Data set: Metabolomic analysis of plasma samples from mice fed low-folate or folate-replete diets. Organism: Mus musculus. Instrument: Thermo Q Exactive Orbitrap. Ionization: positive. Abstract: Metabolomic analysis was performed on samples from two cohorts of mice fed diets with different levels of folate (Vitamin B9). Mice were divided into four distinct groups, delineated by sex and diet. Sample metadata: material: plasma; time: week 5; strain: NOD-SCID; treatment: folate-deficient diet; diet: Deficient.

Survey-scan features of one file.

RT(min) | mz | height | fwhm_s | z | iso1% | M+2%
7.90 | 273.108 | 1.2e6 | 18 | - | - | -
7.90 | 743.642 | 9.9e5 | 5 | - | - | -
7.90 | 969.363 | 6.4e5 | 9 | - | - | -
7.90 | 875.331 | 5.1e5 | 27 | - | - | -
7.90 | 162.100 | 4.2e5 | 12 | - | - | -
7.90 | 144.066 | 4.0e5 | 17 | - | - | -
7.90 | 445.165 | 3.6e5 | 59 | - | - | -
7.90 | 966.694 | 3.3e5 | 14 | - | - | -
7.92 | 782.832 | 1.1e6 | 18 | - | - | -
7.92 | 646.906 | 6.6e5 | 17 | - | - | -
7.92 | 929.238 | 6.1e5 | 18 | - | - | -
7.92 | 161.092 | 5.8e5 | 13 | - | - | -
7.92 | 674.853 | 4.7e5 | 11 | - | - | -
7.92 | 929.172 | 3.7e5 | 9 | - | - | -
7.92 | 825.989 | 3.5e5 | 8 | - | - | -
7.92 | 115.050 | 2.4e5 | 13 | - | - | -
7.94 | 676.083 | 1.1e6 | 15 | - | - | -
7.94 | 708.371 | 1.0e6 | 9 | - | - | -
7.94 | 971.142 | 7.7e5 | 11 | - | - | -
7.94 | 971.030 | 6.9e5 | 20 | - | - | -
7.94 | 826.379 | 5.1e5 | 20 | - | - | -
7.94 | 85.028 | 2.8e5 | 5 | - | - | -
7.96 | 782.779 | 1.1e6 | 7 | - | - | -
7.96 | 873.829 | 8.9e5 | 19 | - | - | -
7.96 | 291.118 | 5.5e5 | 15 | - | - | -
7.96 | 708.087 | 5.0e5 | 12 | - | - | -
7.96 | 708.564 | 4.7e5 | 12 | - | - | -
7.96 | 646.689 | 4.5e5 | 30 | - | - | -
7.96 | 123.040 | 2.4e5 | 35 | - | - | -
7.98 | 706.704 | 6.0e5 | 9 | - | - | -
7.98 | 782.515 | 4.6e5 | 6 | - | - | -
7.98 | 102.091 | 3.4e5 | 9 | - | - | -
7.98 | 218.114 | 3.3e5 | 12 | - | - | -
8.00 | 874.872 | 8.3e5 | 17 | - | - | -
8.00 | 646.950 | 8.0e5 | 11 | - | - | -
8.00 | 164.119 | 6.8e5 | 12 | - | - | -
8.00 | 874.637 | 5.9e5 | 7 | - | - | -
8.00 | 676.401 | 5.7e5 | 12 | - | - | -
8.00 | 160.127 | 3.6e5 | 7 | - | - | -
8.00 | 972.257 | 2.9e5 | 21 | - | - | -
8.02 | 676.128 | 1.2e6 | 33 | - | - | -
8.02 | 708.229 | 1.1e6 | 22 | - | - | -
8.02 | 706.893 | 6.8e5 | 9 | - | - | -
8.02 | 674.945 | 4.4e5 | 20 | - | - | -
8.02 | 215.139 | 3.8e5 | 24 | - | - | -
8.02 | 929.614 | 2.4e5 | 9 | - | - | -
8.02 | 128.954 | 2.1e5 | 20 | - | - | -
8.02 | 198.124 | 2.0e5 | 9 | - | - | -
8.04 | 782.885 | 1.1e6 | 20 | - | - | -
8.04 | 674.806 | 9.0e5 | 9 | - | - | -
8.04 | 782.674 | 8.8e5 | 44 | - | - | -
8.04 | 826.268 | 8.7e5 | 13 | - | - | -
8.04 | 708.516 | 6.6e5 | 7 | - | - | -
8.04 | 875.033 | 4.9e5 | 28 | - | - | -
8.04 | 144.102 | 4.3e5 | 13 | - | - | -
8.04 | 362.138 | 4.2e5 | 25 | - | - | -
8.04 | 675.082 | 4.1e5 | 9 | - | - | -
8.04 | 742.290 | 3.8e5 | 9 | - | - | -
8.04 | 301.083 | 3.6e5 | 9 | - | - | -
8.04 | 150.058 | 3.2e5 | 9 | - | - | -
8.04 | 123.964 | 2.1e5 | 27 | - | - | -
8.06 | 676.037 | 6.4e5 | 38 | - | - | -
8.06 | 266.111 | 6.0e5 | 17 | - | - | -
8.06 | 708.658 | 3.7e5 | 9 | - | - | -
8.06 | 139.050 | 2.6e5 | 13 | - | - | -
8.08 | 708.277 | 1.1e6 | 56 | - | - | -
8.08 | 875.231 | 8.3e5 | 13 | - | - | -
8.08 | 873.229 | 8.2e5 | 19 | - | - | -
8.08 | 874.575 | 4.6e5 | 7 | - | - | -
8.08 | 675.354 | 3.3e5 | 27 | - | - | -
8.08 | 645.642 | 2.6e5 | 7 | - | - | -
8.08 | 135.107 | 2.5e5 | 7 | - | - | -
8.10 | 743.491 | 8.7e5 | 14 | - | - | -
8.10 | 826.046 | 7.0e5 | 30 | - | - | -
8.12 | 676.174 | 1.1e6 | 32 | - | - | -
8.12 | 315.082 | 7.4e5 | 12 | - | - | -
8.12 | 782.937 | 6.4e5 | 13 | - | - | -
8.12 | 781.197 | 5.5e5 | 17 | - | - | -
8.12 | 872.224 | 4.2e5 | 8 | - | - | -
8.12 | 707.084 | 2.7e5 | 6 | - | - | -
8.12 | 618.182 | 2.3e5 | 18 | - | - | -
8.12 | 206.045 | 2.0e5 | 12 | - | - | -
8.12 | 86.951 | 1.8e5 | 15 | - | - | -
8.14 | 743.692 | 8.5e5 | 14 | - | - | -
8.14 | 708.420 | 8.4e5 | 35 | - | - | -
8.14 | 674.763 | 3.7e5 | 11 | - | - | -
8.14 | 303.118 | 3.0e5 | 9 | - | - | -
8.14 | 803.408 | 2.3e5 | 12 | - | - | -
8.16 | 743.543 | 7.8e5 | 31 | - | - | -
8.16 | 826.322 | 6.7e5 | 12 | - | - | -
8.16 | 826.435 | 5.5e5 | 17 | - | - | -
8.18 | 708.516 | 7.7e5 | 18 | - | - | -
8.18 | 874.752 | 7.1e5 | 8 | - | - | -
8.18 | 826.490 | 5.0e5 | 15 | - | - | -
8.18 | 344.134 | 4.1e5 | 7 | - | - | -
8.18 | 824.430 | 3.2e5 | 8 | - | - | -
8.18 | 213.123 | 2.9e5 | 13 | - | - | -
8.18 | 105.954 | 1.8e5 | 6 | - | - | -
8.20 | 743.591 | 1.0e6 | 8 | - | - | -
8.20 | 675.992 | 8.8e5 | 13 | - | - | -
8.20 | 197.090 | 8.6e5 | 12 | - | - | -
8.20 | 112.076 | 4.7e5 | 14 | - | - | -
8.20 | 706.752 | 4.0e5 | 14 | - | - | -
8.20 | 646.646 | 3.7e5 | 15 | - | - | -
8.20 | 874.029 | 3.3e5 | 19 | - | - | -
8.20 | 135.096 | 3.2e5 | 47 | - | - | -
8.20 | 870.846 | 3.1e5 | 22 | - | - | -
8.20 | 134.081 | 2.8e5 | 18 | - | - | -
8.20 | 152.047 | 1.8e5 | 8 | - | - | -
8.20 | 157.084 | 1.7e5 | 12 | - | - | -
8.20 | 614.181 | 1.6e5 | 9 | - | - | -
8.22 | 782.725 | 7.3e5 | 11 | - | - | -
8.22 | 874.518 | 5.2e5 | 13 | - | - | -
8.22 | 871.626 | 3.8e5 | 13 | - | - | -
8.22 | 870.701 | 2.3e5 | 6 | - | - | -
8.22 | 84.081 | 2.0e5 | 6 | - | - | -
8.24 | 708.135 | 6.5e5 | 27 | - | - | -
8.24 | 706.990 | 5.8e5 | 7 | - | - | -
8.24 | 781.143 | 3.3e5 | 7 | - | - | -
8.24 | 202.180 | 2.2e5 | 7 | - | - | -
8.26 | 173.092 | 1.0e6 | 13 | - | - | -
8.26 | 708.561 | 6.1e5 | 7 | - | - | -
8.26 | 172.067 | 3.9e5 | 9 | - | - | -
8.26 | 646.995 | 1.9e5 | 7 | - | - | -
8.27 | 676.264 | 9.1e5 | 14 | - | - | -
8.27 | 742.189 | 4.6e5 | 8 | 2 | 73 | -
8.27 | 246.181 | 3.5e5 | 11 | - | - | -
8.27 | 135.107 | 2.6e5 | 11 | - | - | -
8.27 | 377.141 | 2.2e5 | 6 | - | - | -
8.27 | 130.159 | 1.5e5 | 18 | - | - | -
8.29 | 674.899 | 7.3e5 | 11 | - | - | -
8.29 | 646.776 | 5.7e5 | 24 | - | - | -
8.29 | 706.942 | 5.3e5 | 16 | - | - | -
8.29 | 874.869 | 4.5e5 | 25 | - | - | -
8.29 | 74.024 | 3.2e5 | 12 | - | - | -
8.29 | 829.437 | 2.2e5 | 12 | - | - | -
8.31 | 743.891 | 7.1e5 | 16 | - | - | -
8.31 | 929.365 | 6.3e5 | 20 | - | - | -
8.31 | 874.693 | 6.1e5 | 7 | - | - | -
8.31 | 676.355 | 6.0e5 | 19 | - | - | -
8.31 | 787.761 | 4.7e5 | 9 | - | - | -
8.31 | 674.854 | 4.3e5 | 16 | - | - | -
8.31 | 743.942 | 3.9e5 | 19 | - | - | -
8.31 | 212.105 | 3.8e5 | 15 | - | - | -
8.31 | 228.196 | 3.0e5 | 39 | - | - | -
8.33 | 781.304 | 4.1e5 | 23 | - | - | -
8.33 | 988.476 | 2.9e5 | 7 | - | - | -
8.33 | 213.000 | 2.2e5 | 6 | - | - | -
8.33 | 627.534 | 2.0e5 | 12 | - | - | -
8.35 | 826.044 | 5.6e5 | 11 | - | - | -
8.35 | 675.947 | 5.1e5 | 24 | - | - | -
8.35 | 520.275 | 4.9e5 | 19 | 2 | 61 | -
8.35 | 269.111 | 3.4e5 | 9 | - | - | -
8.35 | 890.131 | 3.3e5 | 11 | - | - | -
8.35 | 708.039 | 3.3e5 | 13 | - | - | -
8.35 | 708.566 | 2.7e5 | 19 | - | - | -
8.35 | 824.651 | 2.5e5 | 8 | - | - | -
8.37 | 743.742 | 1.0e6 | 9 | - | - | -
8.37 | 708.372 | 9.6e5 | 16 | - | - | -
8.37 | 646.819 | 6.1e5 | 13 | - | - | -
8.37 | 744.678 | 4.6e5 | 15 | - | - | -
8.37 | 706.798 | 3.8e5 | 20 | - | - | -
8.39 | 708.469 | 7.2e5 | 9 | - | - | -
8.39 | 988.811 | 5.5e5 | 20 | - | - | -
8.39 | 853.681 | 4.5e5 | 12 | - | - | -
8.39 | 674.130 | 4.4e5 | 9 | - | - | -
8.39 | 710.876 | 4.3e5 | 28 | - | - | -
8.39 | 853.620 | 3.3e5 | 18 | - | - | -
8.39 | 329.005 | 2.7e5 | 42 | - | - | -
8.39 | 303.119 | 2.5e5 | 8 | - | - | -
8.41 | 184.064 | 4.6e5 | 13 | - | - | -
8.41 | 873.277 | 4.4e5 | 14 | - | - | -
8.41 | 829.225 | 3.9e5 | 8 | - | - | -
8.41 | 135.097 | 3.7e5 | 8 | - | - | -
8.41 | 646.906 | 3.7e5 | 21 | - | - | -
8.41 | 890.028 | 3.6e5 | 6 | - | - | -
8.41 | 169.036 | 3.5e5 | 8 | - | - | -
8.41 | 750.487 | 3.3e5 | 15 | - | - | -
8.41 | 106.090 | 3.2e5 | 13 | - | - | -
8.41 | 875.038 | 2.8e5 | 12 | - | - | -
8.41 | 744.871 | 2.6e5 | 12 | - | - | -
8.41 | 135.107 | 2.6e5 | 13 | - | - | -
8.41 | 168.077 | 2.4e5 | 13 | - | - | -
8.41 | 242.114 | 1.9e5 | 5 | - | - | -
8.43 | 334.140 | 9.9e5 | 11 | - | - | -
8.43 | 247.058 | 6.2e5 | 9 | - | - | -
8.43 | 787.861 | 5.6e5 | 7 | - | - | -
8.43 | 988.699 | 4.8e5 | 20 | - | - | -
8.43 | 988.922 | 4.5e5 | 21 | - | - | -
8.43 | 348.176 | 3.8e5 | 16 | - | - | -
8.43 | 276.144 | 3.2e5 | 8 | - | - | -
8.43 | 383.204 | 3.0e5 | 14 | - | - | -
8.43 | 72.081 | 2.1e5 | 9 | - | - | -
8.45 | 205.068 | 1.1e6 | 12 | - | - | -
8.45 | 203.015 | 5.4e5 | 14 | - | - | -
8.45 | 674.717 | 4.5e5 | 15 | - | - | -
8.45 | 853.430 | 3.0e5 | 16 | - | - | -
8.45 | 787.662 | 3.0e5 | 8 | - | - | -
8.45 | 829.328 | 2.5e5 | 14 | - | - | -
8.47 | 139.050 | 4.8e5 | 12 | - | - | -
8.47 | 203.103 | 4.4e5 | 15 | - | - | -
8.47 | 826.323 | 3.8e5 | 5 | - | - | -
8.47 | 188.103 | 3.0e5 | 11 | - | - | -
8.47 | 327.008 | 3.0e5 | 11 | - | - | -
8.47 | 742.338 | 2.9e5 | 19 | - | - | -
8.47 | 181.033 | 2.7e5 | 11 | - | - | -
8.49 | 259.092 | 8.6e5 | 11 | - | - | -
8.49 | 90.055 | 6.5e5 | 11 | - | - | -
8.49 | 271.092 | 5.4e5 | 11 | - | - | -
8.49 | 750.297 | 5.3e5 | 16 | - | - | -
8.49 | 988.590 | 4.2e5 | 7 | - | - | -
8.49 | 710.696 | 3.2e5 | 8 | - | - | -
8.49 | 716.376 | 3.0e5 | 13 | - | - | -
8.51 | 742.288 | 4.7e5 | 16 | - | - | -
8.51 | 346.161 | 3.4e5 | 11 | - | - | -
8.51 | 743.440 | 3.1e5 | 12 | - | - | -
8.51 | 836.544 | 2.5e5 | 17 | - | - | -
8.51 | 172.116 | 1.8e5 | 16 | - | - | -
8.53 | 744.585 | 6.2e5 | 20 | - | - | -
8.53 | 750.394 | 5.2e5 | 8 | - | - | -
8.53 | 262.129 | 4.9e5 | 9 | - | - | -
8.53 | 853.370 | 4.5e5 | 25 | - | - | -
8.53 | 748.389 | 3.5e5 | 11 | - | - | -
8.53 | 803.290 | 2.9e5 | 7 | - | - | -
8.53 | 155.107 | 2.5e5 | 42 | - | - | -
8.53 | 205.118 | 2.4e5 | 7 | - | - | -
8.53 | 328.106 | 2.0e5 | 8 | - | - | -
8.55 | 148.097 | 8.3e5 | 12 | - | - | -
8.55 | 744.729 | 5.0e5 | 25 | - | - | -
8.55 | 317.174 | 4.4e5 | 15 | - | - | -
8.55 | 176.128 | 3.8e5 | 9 | - | - | -
8.55 | 866.293 | 3.4e5 | 10 | - | - | -
8.55 | 652.344 | 3.1e5 | 12 | - | - | -
8.55 | 646.691 | 2.7e5 | 7 | - | - | -
8.55 | 215.139 | 2.7e5 | 17 | - | - | -
8.55 | 833.268 | 2.2e5 | 9 | - | - | -
8.55 | 136.022 | 2.1e5 | 16 | - | - | -
8.57 | 874.694 | 6.3e5 | 8 | - | - | -
8.57 | 134.081 | 5.5e5 | 14 | - | - | -
8.57 | 744.441 | 4.7e5 | 11 | - | - | -
8.57 | 787.711 | 3.8e5 | 10 | - | - | -
8.57 | 716.239 | 3.2e5 | 12 | - | - | -
8.57 | 826.435 | 2.5e5 | 9 | - | - | -
8.57 | 257.149 | 1.7e5 | 13 | - | - | -
8.59 | 822.802 | 4.1e5 | 15 | - | - | -
8.59 | 247.140 | 3.9e5 | 9 | - | - | -
8.59 | 929.429 | 2.7e5 | 16 | - | - | -
8.59 | 154.098 | 2.7e5 | 7 | - | - | -
8.59 | 152.047 | 2.3e5 | 24 | - | - | -
8.59 | 681.857 | 2.1e5 | 7 | - | - | -
8.59 | 670.182 | 1.7e5 | 7 | - | - | -
8.61 | 781.664 | 4.2e5 | 13 | - | - | -
8.61 | 202.180 | 1.9e5 | 20 | - | - | -
8.61 | 295.129 | 1.7e5 | 7 | - | - | -
8.63 | 844.312 | 6.1e5 | 10 | 1 | 56 | -
8.63 | 787.863 | 3.6e5 | 10 | - | - | -
8.63 | 169.036 | 3.3e5 | 9 | - | - | -
8.63 | 751.645 | 2.4e5 | 8 | - | - | -
8.63 | 904.589 | 1.8e5 | 15 | - | - | -
8.63 | 115.095 | 1.5e5 | 12 | - | - | -
8.64 | 212.087 | 8.3e5 | 31 | - | - | -
8.64 | 313.983 | 4.4e5 | 8 | - | - | -
8.64 | 750.201 | 4.3e5 | 6 | - | - | -
8.64 | 788.011 | 3.9e5 | 8 | - | - | -
8.64 | 789.413 | 2.9e5 | 8 | - | - | -
8.64 | 80.948 | 2.9e5 | 10 | - | - | -
8.64 | 322.107 | 2.7e5 | 8 | - | - | -
8.64 | 248.113 | 2.5e5 | 8 | - | - | -
8.64 | 864.575 | 1.5e5 | 6 | - | - | -
8.66 | 380.048 | 9.6e5 | 9 | - | - | -
8.66 | 750.345 | 5.6e5 | 10 | - | - | -
8.66 | 781.811 | 3.5e5 | 13 | - | - | -
8.66 | 781.963 | 3.3e5 | 20 | - | - | -
8.66 | 991.187 | 2.3e5 | 9 | - | - | -
8.68 | 826.159 | 4.7e5 | 16 | - | - | -
8.68 | 822.911 | 4.0e5 | 7 | - | - | -
8.68 | 489.124 | 3.1e5 | 8 | - | - | -
8.68 | 379.052 | 2.7e5 | 8 | - | - | -
8.68 | 800.614 | 2.4e5 | 14 | - | - | -
8.70 | 750.250 | 5.8e5 | 10 | - | - | -
8.70 | 708.468 | 4.8e5 | 13 | - | - | -
8.70 | 829.118 | 3.6e5 | 14 | - | - | -
8.70 | 750.537 | 2.1e5 | 8 | - | - | -
8.72 | 490.120 | 4.9e5 | 10 | - | - | -
8.74 | 709.071 | 7.5e5 | 8 | - | - | -
8.74 | 442.059 | 4.3e5 | 10 | - | - | -
8.74 | 283.050 | 3.3e5 | 7 | - | - | -
8.74 | 450.047 | 3.1e5 | 7 | - | - | -
8.74 | 368.136 | 2.4e5 | 5 | - | - | -
8.76 | 501.054 | 9.4e5 | 8 | - | - | -
8.76 | 717.060 | 8.7e5 | 8 | - | - | -
8.76 | 336.053 | 7.3e5 | 10 | - | - | -
8.76 | 179.041 | 5.8e5 | 9 | - | - | -
8.76 | 393.050 | 4.8e5 | 9 | - | - | -
8.76 | 719.057 | 3.9e5 | 7 | - | - | -
8.76 | 333.098 | 3.5e5 | 7 | - | - | -
8.76 | 395.047 | 2.6e5 | 6 | - | - | -
8.76 | 135.107 | 2.5e5 | 7 | - | - | -
8.78 | 499.057 | 1.1e6 | 9 | - | - | -
8.78 | 497.060 | 9.8e5 | 8 | - | - | -
8.78 | 127.039 | 9.2e5 | 8 | - | - | -
8.78 | 234.097 | 9.0e5 | 8 | - | - | -
8.78 | 287.129 | 9.0e5 | 7 | - | - | -
8.78 | 448.050 | 8.7e5 | 8 | - | - | -
8.78 | 144.066 | 7.5e5 | 12 | - | - | -
8.78 | 97.028 | 6.7e5 | 6 | - | - | -
8.78 | 285.047 | 6.2e5 | 8 | - | - | -
8.78 | 177.044 | 5.7e5 | 9 | - | - | -
8.78 | 342.044 | 5.2e5 | 9 | - | - | -
8.78 | 391.053 | 5.1e5 | 7 | - | - | -
8.78 | 264.108 | 4.5e5 | 16 | - | - | -
8.78 | 503.051 | 4.0e5 | 9 | - | - | -
8.78 | 109.028 | 3.8e5 | 6 | - | - | -
8.78 | 148.133 | 3.8e5 | 7 | - | - | -
8.78 | 287.044 | 3.6e5 | 8 | - | - | -
8.80 | 213.094 | 7.5e5 | 22 | - | - | -
8.80 | 813.682 | 6.9e5 | 10 | 1 | 50 | -
8.80 | 669.179 | 6.3e5 | 6 | - | - | -
8.80 | 988.922 | 5.1e5 | 8 | - | - | -
8.80 | 130.050 | 5.0e5 | 8 | - | - | -
8.80 | 230.114 | 4.6e5 | 6 | - | - | -
8.80 | 874.751 | 4.4e5 | 7 | - | - | -
8.80 | 782.617 | 4.1e5 | 10 | - | - | -
8.80 | 84.396 | 4.0e5 | 67 | - | - | -
8.82 | 304.100 | 1.1e6 | 5 | - | - | -
8.82 | 306.030 | 1.0e6 | 5 | - | - | -
8.82 | 84.044 | 9.8e5 | 8 | - | - | -
8.82 | 286.140 | 9.1e5 | 8 | - | - | -
8.82 | 495.077 | 7.9e5 | 6 | - | - | -
8.82 | 87.399 | 7.3e5 | 28 | - | - | -
8.82 | 219.134 | 6.3e5 | 6 | - | - | -
8.82 | 919.602 | 5.8e5 | 7 | - | - | -
8.82 | 218.150 | 5.8e5 | 6 | - | - | -
8.82 | 274.091 | 5.7e5 | 8 | - | - | -
8.82 | 825.988 | 5.4e5 | 7 | - | - | -
8.82 | 84.508 | 4.0e5 | 35 | - | - | -
8.82 | 87.511 | 3.4e5 | 81 | - | - | -
8.84 | 829.172 | 1.0e6 | 7 | - | - | -
8.84 | 826.267 | 6.3e5 | 10 | - | - | -
8.84 | 487.181 | 5.8e5 | 7 | - | - | -
8.84 | 781.765 | 4.3e5 | 12 | - | - | -
8.86 | 83.060 | 8.8e5 | 25 | - | - | -
8.86 | 743.542 | 7.6e5 | 14 | - | - | -
8.86 | 874.574 | 7.1e5 | 13 | - | - | -
8.86 | 445.163 | 6.4e5 | 16 | - | - | -
8.86 | 308.114 | 5.9e5 | 7 | - | - | -
8.86 | 787.911 | 4.1e5 | 14 | - | - | -
8.88 | 744.631 | 9.4e5 | 7 | - | - | -
8.88 | 259.025 | 9.1e5 | 7 | - | - | -
8.88 | 217.998 | 8.1e5 | 6 | - | - | -
8.88 | 874.635 | 7.1e5 | 8 | - | - | -
8.88 | 826.218 | 7.0e5 | 9 | - | - | -
8.88 | 814.626 | 4.7e5 | 50 | - | - | -
8.88 | 167.092 | 3.8e5 | 17 | - | - | -
8.90 | 258.121 | 1.1e6 | 8 | - | - | -
8.90 | 929.301 | 1.0e6 | 13 | - | - | -
8.90 | 373.067 | 9.0e5 | 10 | - | - | -
8.90 | 874.516 | 5.5e5 | 17 | - | - | -
8.90 | 743.791 | 5.2e5 | 10 | - | - | -
8.90 | 706.940 | 4.7e5 | 12 | - | - | -
8.91 | 759.253 | 1.0e6 | 7 | - | - | -
8.91 | 259.107 | 1.0e6 | 15 | - | - | -
8.91 | 382.079 | 6.9e5 | 9 | - | - | -
8.91 | 82.052 | 6.1e5 | 20 | - | - | -
8.93 | 787.711 | 1.1e6 | 9 | - | - | -
8.93 | 750.487 | 7.1e5 | 8 | - | - | -
8.93 | 367.164 | 6.9e5 | 13 | - | - | -
8.93 | 823.066 | 6.5e5 | 9 | - | - | -
8.93 | 747.245 | 5.0e5 | 8 | - | - | -
8.93 | 788.014 | 4.5e5 | 12 | - | - | -
8.95 | 95.060 | 1.2e6 | 107 | - | - | -
8.95 | 87.079 | 7.4e5 | 8 | - | - | -
8.95 | 221.018 | 4.5e5 | 9 | - | - | -
8.95 | 98.984 | 3.2e5 | 9 | - | - | -
8.97 | 968.694 | 8.5e5 | 13 | - | - | -
8.97 | 112.087 | 8.5e5 | 111 | - | - | -
8.97 | 873.278 | 8.2e5 | 10 | - | - | -
8.97 | 284.106 | 7.7e5 | 13 | - | - | -
8.97 | 117.076 | 7.5e5 | 18 | - | - | -
8.97 | 72.055 | 7.2e5 | 13 | - | - | -
8.97 | 708.229 | 6.8e5 | 17 | - | - | -
8.97 | 826.161 | 6.0e5 | 9 | - | - | -
8.97 | 135.096 | 5.9e5 | 15 | - | - | -
8.97 | 781.962 | 5.3e5 | 6 | - | - | -
8.99 | 468.141 | 7.0e5 | 10 | - | - | -
8.99 | 716.195 | 6.3e5 | 10 | - | - | -
8.99 | 93.045 | 5.0e5 | 15 | - | - | -
8.99 | 968.806 | 4.9e5 | 15 | - | - | -
8.99 | 853.683 | 4.3e5 | 14 | - | - | -
9.01 | 156.084 | 9.2e5 | 20 | - | - | -
9.03 | 829.330 | 8.0e5 | 7 | - | - | -
9.03 | 327.141 | 6.4e5 | 9 | - | - | -
9.03 | 968.475 | 6.1e5 | 14 | - | - | -
9.03 | 829.170 | 5.7e5 | 8 | - | - | -
9.05 | 156.085 | 4.0e5 | 9 | - | - | -
9.05 | 170.097 | 3.4e5 | 111 | - | - | -
9.05 | 374.092 | 3.3e5 | 7 | - | - | -
9.07 | 86.060 | 1.1e6 | 13 | - | - | -
9.07 | 829.436 | 4.6e5 | 18 | - | - | -
9.07 | 676.308 | 4.3e5 | 8 | - | - | -
